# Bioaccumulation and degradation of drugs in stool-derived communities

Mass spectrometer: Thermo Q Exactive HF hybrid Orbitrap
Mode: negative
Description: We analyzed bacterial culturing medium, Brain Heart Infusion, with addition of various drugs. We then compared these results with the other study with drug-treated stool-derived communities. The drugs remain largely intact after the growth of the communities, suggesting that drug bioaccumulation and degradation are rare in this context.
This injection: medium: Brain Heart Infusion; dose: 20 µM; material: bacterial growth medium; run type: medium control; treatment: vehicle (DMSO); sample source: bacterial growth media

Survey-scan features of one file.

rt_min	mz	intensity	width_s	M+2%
0.95	88.788	6.5e5	4	-
0.95	308.135	5.8e5	2	-
0.95	160.061	5.8e5	5	-
0.95	159.029	5.6e5	5	-
0.95	302.065	5.6e5	3	-
0.95	223.020	4.1e5	10	-
0.95	211.008	3.9e5	7	-
0.95	128.071	3.7e5	6	-
0.95	88.040	3.7e5	5	-
0.95	92.995	3.1e5	12	-
0.95	206.939	2.9e5	5	-
0.95	408.168	2.8e5	2	-
0.96	135.970	6.3e5	11	-
0.96	258.008	2.9e5	5	-
0.96	299.079	2.5e5	7	-
0.96	179.463	2.2e5	3	-
0.97	392.204	7.5e5	5	-
0.97	176.997	4.8e5	13	-
0.97	415.220	4.2e5	4	-
0.98	260.970	9.8e5	5	-
0.98	265.093	3.8e5	5	-
0.98	276.112	3.4e5	12	-
0.98	79.956	3.3e5	2	-
0.98	116.664	1.3e6	3	-
0.99	84.950	9.3e5	10	-
0.99	241.010	4.5e5	12	-
0.99	152.986	4.5e5	7	-
0.99	128.996	2.8e5	6	-
0.99	226.108	2.7e5	5	-
1.00	235.046	8.2e5	3	-
1.00	231.012	8.0e5	7	-
1.00	98.024	7.0e5	4	-
1.00	220.065	6.3e5	14	-
1.00	260.023	5.9e5	3	-
1.00	209.069	5.3e5	5	-
1.00	273.002	5.2e5	5	-
1.00	174.096	5.0e5	7	-
1.00	390.180	4.1e5	9	-
1.00	182.118	4.0e5	9	-
1.00	355.207	3.5e5	9	-
1.00	100.003	3.1e5	7	-
1.00	412.122	2.5e5	5	-
1.00	117.998	7.6e5	6	-
1.00	232.028	3.8e5	8	-
1.00	446.214	3.5e5	5	-
1.00	410.249	2.9e5	6	-
1.01	165.022	7.0e5	9	-
1.01	347.194	7.0e5	4	-
1.01	472.230	5.9e5	5	-
1.01	257.947	4.9e5	7	-
1.01	313.102	4.1e5	4	-
1.01	502.289	3.5e5	3	-
1.01	185.006	3.1e5	5	-
1.02	354.204	1.5e6	14	-
1.02	271.963	4.6e5	5	-
1.02	409.246	1.1e6	16	-
1.02	345.094	4.1e5	4	-
1.02	269.034	3.6e5	10	-
1.02	289.969	3.2e5	3	-
1.02	449.204	2.7e5	3	-
1.02	147.033	2.1e5	5	-
1.03	274.120	4.1e5	6	-
1.03	236.089	3.8e5	3	-
1.04	287.086	3.0e5	3	-
1.04	114.019	2.8e5	3	-
1.04	146.027	1.9e5	5	-
1.04	239.015	1.6e5	5	-
1.04	215.104	5.5e5	8	-
1.04	263.044	3.2e5	5	-
1.04	226.995	2.2e5	7	-
1.04	211.008	2.2e5	7	-
1.04	108.045	1.3e5	5	-
1.05	343.151	1.3e6	8	-
1.05	425.241	1.3e6	8	-
1.05	128.931	8.5e5	6	-
1.05	399.189	7.9e5	4	-
1.05	433.176	2.4e5	3	-
1.05	439.256	1.9e5	5	-
1.05	321.018	1.8e5	3	-
1.05	188.998	1.4e5	10	-
1.06	226.072	1.3e6	6	-
1.06	501.200	6.9e5	3	-
1.06	152.035	6.0e5	5	-
1.06	365.097	4.9e5	3	-
1.06	273.073	4.7e5	5	-
1.06	466.231	2.0e5	2	-
1.06	535.187	1.9e5	4	-
1.06	458.215	1.4e5	4	-
1.06	207.008	1.3e5	3	-
1.06	154.980	3.5e5	7	-
1.06	315.120	2.9e5	5	-
1.06	397.034	2.7e5	4	-
1.06	473.166	2.6e5	3	-
1.06	320.099	1.8e5	8	-
1.06	137.035	1.5e5	9	-
1.06	231.068	1.3e5	3	-
1.06	175.002	1.3e5	3	-
1.07	227.067	3.0e5	5	-
1.07	261.065	2.4e5	5	-
1.07	453.163	2.0e5	2	-
1.07	204.981	1.3e5	6	-
1.08	226.085	5.2e5	5	-
1.08	143.034	2.0e5	6	-
1.08	504.160	1.7e5	3	-
1.08	233.084	1.4e5	4	-
1.08	89.039	1.2e6	4	-
1.08	89.009	1.0e6	4	-
1.08	470.172	5.5e5	5	-
1.08	193.995	2.1e5	5	-
1.08	114.024	1.3e5	11	-
1.09	244.076	1.3e6	7	-
1.09	181.098	7.2e5	5	-
1.09	519.159	7.0e5	3	-
1.09	165.066	3.5e5	6	-
1.09	325.013	3.3e5	6	-
1.09	153.066	2.0e5	5	-
1.09	566.284	2.0e5	5	-
1.09	507.154	1.9e5	3	-
1.09	428.167	1.9e5	5	-
1.09	257.006	1.5e5	7	-
1.10	187.941	3.1e5	9	-
1.10	111.008	1.9e5	5	-
1.10	161.081	1.7e5	9	-
1.10	438.200	1.6e5	3	-
1.11	179.038	3.2e5	10	-
1.11	293.076	3.2e5	5	-
1.11	475.182	1.8e5	5	-
1.11	279.018	1.6e5	8	-
1.11	509.169	1.4e5	3	-
1.11	487.187	1.2e6	4	-
1.11	148.062	8.5e5	7	-
1.11	202.108	7.1e5	7	-
1.11	212.104	6.9e5	7	-
1.11	248.078	2.2e5	8	-
1.11	472.188	2.0e5	3	-
1.11	372.214	1.5e5	6	-
1.12	103.003	1.0e6	2	-
1.12	327.029	2.8e5	12	-
1.12	167.082	1.8e5	5	-
1.12	181.071	1.4e5	5	-
1.12	226.108	1.4e5	6	-
1.12	126.055	1.4e5	12	-
1.12	265.068	1.4e5	6	-
1.13	455.216	1.2e6	4	-
1.13	263.081	2.7e5	5	-
1.13	283.130	2.6e5	10	-
1.13	295.052	2.1e5	5	-
1.13	430.183	1.9e5	3	-
1.13	424.150	1.7e5	15	-
1.13	317.135	1.6e5	5	-
1.13	325.141	1.4e5	11	-
1.13	147.029	1.3e6	7	-
1.13	101.024	7.3e5	8	-
1.13	196.072	2.4e5	6	-
1.13	238.049	2.2e5	7	-
1.14	174.077	1.3e6	4	-
1.14	290.034	3.9e5	5	-
1.14	186.077	2.8e5	6	-
1.14	228.100	2.6e5	6	-
1.14	477.197	1.5e5	3	-
1.15	168.066	1.1e6	6	-
1.15	169.061	2.1e5	5	-
1.16	230.067	4.2e5	8	-
1.16	203.997	4.2e5	10	-
1.16	182.093	3.7e5	6	-
1.16	316.065	2.5e5	6	-
1.16	273.146	1.9e5	8	-
1.16	376.165	4.9e5	16	-
1.16	171.946	3.0e5	17	-
1.17	201.051	1.7e5	8	-
1.18	157.011	1.8e5	11	-
1.18	211.072	1.2e6	5	-
1.18	335.092	2.3e5	9	-
1.18	256.119	1.9e5	12	-
1.18	296.125	1.5e5	8	-
1.19	175.061	6.2e5	11	-
1.19	258.092	3.5e5	7	-
1.19	326.111	1.9e5	6	-
1.19	364.152	1.8e5	7	-
1.19	160.841	1.6e5	12	-
1.19	164.035	1.6e5	11	-
1.19	377.168	1.5e5	15	-
1.20	213.124	6.9e5	14	-
1.20	61.987	5.3e5	4	-
1.20	226.120	4.3e5	9	-
1.20	310.097	2.5e5	7	42
1.20	403.184	2.5e5	11	-
1.20	389.147	1.4e5	6	-
1.20	285.055	1.3e5	4	-
1.20	82.953	6.3e5	4	-
1.20	454.181	1.8e5	13	-
1.20	160.051	1.6e5	6	-
1.21	80.916	1.4e6	2	-
1.21	78.918	1.3e6	2	-
1.21	204.041	1.1e6	5	-
1.21	235.926	1.9e5	39	-
1.21	362.111	1.3e5	8	-
1.22	378.162	1.7e5	13	-
1.23	275.123	5.9e5	8	-
1.23	206.013	2.3e5	11	-
1.23	208.786	1.4e5	11	-
1.23	320.125	5.7e5	9	-
1.23	206.789	2.2e5	11	-
1.23	239.077	1.7e5	5	-
1.24	149.045	4.9e5	6	-
1.24	131.034	2.4e5	8	-
1.24	307.030	2.2e5	10	-
1.24	354.046	2.0e5	5	-
1.24	346.124	1.4e5	8	-
1.25	195.051	3.0e5	6	-
1.25	113.024	2.9e5	12	-
1.25	100.933	8.8e5	2	-
1.25	309.046	2.5e5	7	-
1.25	321.071	1.8e5	7	-
1.25	502.231	1.8e5	9	-
1.25	117.043	1.7e5	2	-
1.25	113.008	1.6e5	2	-
1.25	270.073	1.4e5	6	-
1.25	321.129	1.3e5	7	-
1.26	299.115	1.3e6	8	-
1.26	287.004	7.2e5	6	95
1.26	61.987	6.3e5	3	-
1.26	345.121	5.4e5	8	-
1.26	224.988	3.4e5	3	-
1.26	311.044	2.3e5	6	-
1.26	356.044	1.9e5	5	-
1.26	568.300	1.5e5	9	-
1.26	367.004	1.3e5	8	-
1.26	228.972	1.3e5	10	-
1.27	177.040	6.0e5	14	-
1.27	257.114	5.6e5	12	-
1.27	435.189	3.4e5	5	-
1.27	226.986	3.4e5	4	-
1.27	227.040	3.2e5	11	-
1.27	373.173	3.0e5	4	-
1.27	309.028	2.5e5	9	-
1.27	527.227	2.4e5	9	-
1.27	333.083	2.0e5	6	-
1.27	405.178	1.5e5	3	-
1.28	276.120	2.2e5	3	-
1.28	140.985	2.1e5	29	-
1.28	259.055	1.7e5	3	-
1.28	422.112	1.4e6	11	-
1.28	183.113	5.3e5	13	-
1.28	379.041	5.0e5	7	-
1.28	381.039	4.7e5	7	-
1.28	394.098	4.2e5	8	-
1.28	261.109	1.5e5	5	-
1.28	215.067	1.4e5	13	-
1.28	430.174	1.4e5	5	-
1.28	163.006	1.3e5	10	-
1.29	182.045	5.2e5	7	-
1.29	358.162	3.3e5	5	-
1.29	338.136	2.0e5	5	-
1.29	450.189	1.4e5	8	-
1.30	314.172	5.5e5	19	-
1.30	380.146	4.1e5	6	-
1.30	444.181	1.8e5	18	-
1.30	198.038	1.7e5	6	-
1.30	275.981	1.7e5	4	-
1.30	239.140	1.7e5	6	-
1.30	373.607	1.4e5	6	-
1.30	420.114	1.4e6	10	-
1.30	396.096	4.2e5	9	-
1.30	197.093	2.9e5	13	-
1.30	251.023	2.0e5	11	-
1.30	229.976	1.6e5	6	-
1.30	257.024	1.3e5	8	-
1.31	287.705	1.7e5	8	-
1.31	222.765	1.5e5	9	-
1.32	252.737	3.1e5	8	-
1.32	375.605	1.7e5	6	-
1.32	331.655	1.5e5	8	-
1.32	329.658	1.4e5	7	-
1.32	294.689	4.3e5	8	-
1.32	331.012	3.8e5	7	-
1.32	204.791	1.6e5	9	-
1.33	329.014	4.4e5	6	-
1.33	250.739	4.2e5	9	-
1.33	296.687	4.0e5	8	-
1.33	297.028	2.1e5	9	-
1.33	285.708	1.7e5	9	-
1.33	182.824	1.6e5	8	-
1.33	339.120	1.4e5	8	-
1.34	171.041	6.9e5	5	-
1.34	283.978	6.4e5	5	-
1.34	204.051	5.3e5	8	-
1.34	250.057	4.5e5	8	-
1.34	285.065	2.5e5	10	-
1.34	295.030	2.3e5	7	-
1.34	292.691	2.0e5	5	-
1.34	196.061	1.9e5	9	-
1.34	248.741	1.8e5	10	-
1.34	335.110	1.7e5	5	-
1.34	298.684	1.3e5	9	-
1.35	250.091	4.3e5	8	-
1.35	289.012	1.9e5	9	-
1.35	113.008	1.9e5	4	-
1.35	507.165	1.5e5	5	-
1.35	241.002	6.3e5	4	-
1.35	285.976	5.7e5	5	-
1.35	505.167	1.9e5	6	-
1.36	219.077	7.9e5	9	-
1.36	239.004	5.9e5	4	-
1.36	356.147	2.9e5	4	-
1.36	305.014	2.4e5	3	-
1.36	307.012	2.2e5	4	-
1.36	287.994	1.7e5	10	-
1.36	361.162	1.6e5	9	-
1.37	100.933	1.1e6	17	-
1.37	243.099	9.8e5	11	-
1.37	273.071	2.7e5	5	-
1.37	71.013	2.4e5	12	-
1.37	165.066	2.1e5	7	-
1.37	287.014	1.4e5	8	-
1.37	453.200	8.6e5	4	-
1.37	293.136	5.6e5	5	-
1.37	114.019	4.0e5	8	-
1.37	387.189	3.8e5	5	-
1.37	199.108	3.4e5	12	-
1.37	489.199	3.4e5	4	-
1.37	511.183	2.2e5	4	-
1.37	254.096	1.7e5	8	-
1.37	339.002	1.5e5	2	-
1.37	358.199	1.5e5	10	-
1.37	149.002	1.3e5	7	-
1.37	270.017	1.3e5	7	-
1.38	115.920	1.1e6	18	-
1.38	144.923	6.6e5	43	-
1.38	477.199	3.9e5	9	-
1.38	202.018	3.1e5	8	-
1.38	240.028	2.9e5	10	-
1.38	359.146	2.8e5	6	-
1.38	432.163	2.3e5	6	-
1.38	412.229	1.4e5	13	-
1.39	475.183	5.4e5	4	-
1.39	385.173	3.8e5	4	-
1.39	181.098	3.0e5	5	-
1.39	226.085	2.0e5	5	-
1.39	383.145	1.9e5	7	-
1.39	158.050	1.8e5	9	-
1.39	116.920	1.8e5	21	-
1.39	87.008	1.4e6	2	-
1.39	451.184	1.2e6	4	-
1.39	425.241	1.0e6	8	-
1.39	487.184	3.6e5	5	-
1.39	325.013	3.3e5	5	-
1.39	430.147	3.1e5	4	-
1.39	227.108	2.9e5	5	-
1.39	316.151	2.7e5	5	-
1.39	406.162	2.6e5	5	-
1.39	273.109	2.1e5	17	-
1.39	421.173	1.9e5	3	-
1.39	395.146	1.6e5	7	-
1.39	271.094	1.5e5	7	-
1.39	229.083	1.4e5	21	-
1.39	466.147	1.3e5	3	-
1.40	61.987	6.9e5	15	-
1.40	159.046	5.9e5	13	-
1.40	113.035	5.6e5	9	-
1.40	267.109	3.9e5	9	-
1.40	167.001	3.4e5	8	-
1.40	262.039	3.4e5	7	-
1.40	315.119	3.2e5	7	-
1.40	436.184	3.1e5	6	-
1.40	257.078	2.4e5	7	-
1.40	293.076	2.3e5	6	-
1.40	156.058	1.9e5	5	-
1.40	336.130	1.4e5	8	-
1.41	382.162	6.5e5	5	-
1.41	338.109	3.3e5	6	-
1.41	216.051	2.4e5	8	-
1.41	290.125	2.3e5	7	-
1.41	96.008	2.0e5	7	-
1.41	361.125	1.8e5	5	-
1.41	264.074	1.4e5	10	-
1.42	215.973	3.2e5	13	-
1.42	213.088	1.8e5	11	-
1.42	182.057	1.8e5	6	-
1.42	306.120	1.7e5	6	-
1.42	189.096	1.7e5	18	-
1.42	355.020	1.4e5	21	-
1.42	222.974	4.9e5	12	-
1.42	135.054	4.6e5	10	-
1.42	270.098	3.4e5	4	-
1.42	388.188	2.5e5	7	-
1.42	384.178	2.2e5	7	-
1.42	391.136	2.0e5	6	-
1.42	248.078	1.6e5	10	-
1.42	99.044	1.5e5	10	-
1.42	126.066	1.5e5	7	-
1.42	289.039	1.4e5	8	-
1.42	438.200	1.4e5	4	-
1.43	314.115	1.2e6	6	-
1.43	313.141	3.5e5	5	-
1.43	202.072	2.7e5	10	-
1.43	472.184	1.4e5	3	-
1.43	357.079	1.3e5	15	-
1.43	418.162	1.3e5	7	-
1.44	411.225	6.4e5	8	-
